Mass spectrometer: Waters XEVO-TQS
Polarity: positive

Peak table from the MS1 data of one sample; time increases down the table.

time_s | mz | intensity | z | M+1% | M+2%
785 | 687.107 | 1.1e7 | - | - | -
791 | 750.920 | 1.1e7 | - | - | -
792 | 91.027 | 1.2e7 | - | - | -
796 | 834.191 | 1.2e7 | - | - | -
797 | 181.211 | 1.2e7 | - | - | -
800 | 335.143 | 1.2e7 | - | - | -
802 | 750.728 | 1.2e7 | - | - | -
803 | 760.969 | 1.1e7 | - | - | -
806 | 834.127 | 1.2e7 | - | - | -
806 | 460.465 | 1.2e7 | - | - | -
812 | 90.899 | 1.1e7 | - | - | -
814 | 91.027 | 1.2e7 | - | - | -
816 | 335.079 | 1.2e7 | - | - | -
817 | 760.905 | 1.0e7 | - | - | -
818 | 609.213 | 1.2e7 | - | - | -
818 | 834.127 | 1.2e7 | - | - | -
820 | 387.627 | 1.2e7 | - | - | -
821 | 516.533 | 1.2e7 | - | - | -
821 | 401.708 | 1.2e7 | - | - | -
821 | 750.600 | 1.1e7 | - | - | -
822 | 91.155 | 1.2e7 | - | - | -
822 | 750.856 | 1.1e7 | - | - | -
822 | 569.850 | 1.1e7 | - | - | -
822 | 334.887 | 1.1e7 | - | - | -
822 | 536.247 | 1.1e7 | - | - | -
823 | 335.207 | 1.0e7 | - | - | -
828 | 760.969 | 1.1e7 | - | - | -
829 | 90.835 | 1.2e7 | - | - | -
833 | 334.759 | 1.2e7 | - | - | -
839 | 334.951 | 1.2e7 | - | - | -
839 | 335.271 | 1.2e7 | - | - | -
842 | 709.765 | 1.2e7 | - | - | -
844 | 536.247 | 1.2e7 | - | - | -
844 | 401.708 | 1.1e7 | - | - | -
847 | 90.963 | 1.1e7 | - | - | -
848 | 570.554 | 1.1e7 | - | - | -
849 | 609.213 | 1.1e7 | - | - | -
852 | 834.255 | 1.0e7 | - | - | -
856 | 687.043 | 1.1e7 | - | - | -
857 | 460.465 | 1.1e7 | - | - | -
859 | 570.554 | 1.1e7 | - | - | -
865 | 326.566 | 1.2e7 | - | - | -
865 | 90.899 | 1.2e7 | - | - | -
866 | 90.835 | 1.2e7 | - | - | -
868 | 487.795 | 1.1e7 | - | - | -
870 | 536.759 | 1.0e7 | - | - | -
871 | 335.079 | 1.2e7 | - | - | -
873 | 402.476 | 1.1e7 | - | - | -
875 | 536.247 | 1.0e7 | - | - | -
877 | 334.823 | 1.1e7 | - | - | -
877 | 335.143 | 1.1e7 | - | - | -
878 | 460.465 | 1.1e7 | - | - | -
886 | 760.969 | 1.1e7 | - | - | -
886 | 388.587 | 1.1e7 | - | - | -
888 | 760.841 | 1.2e7 | - | - | -
888 | 834.319 | 1.0e7 | - | - | -
889 | 536.247 | 1.2e7 | - | - | -
890 | 334.951 | 1.0e7 | - | - | -
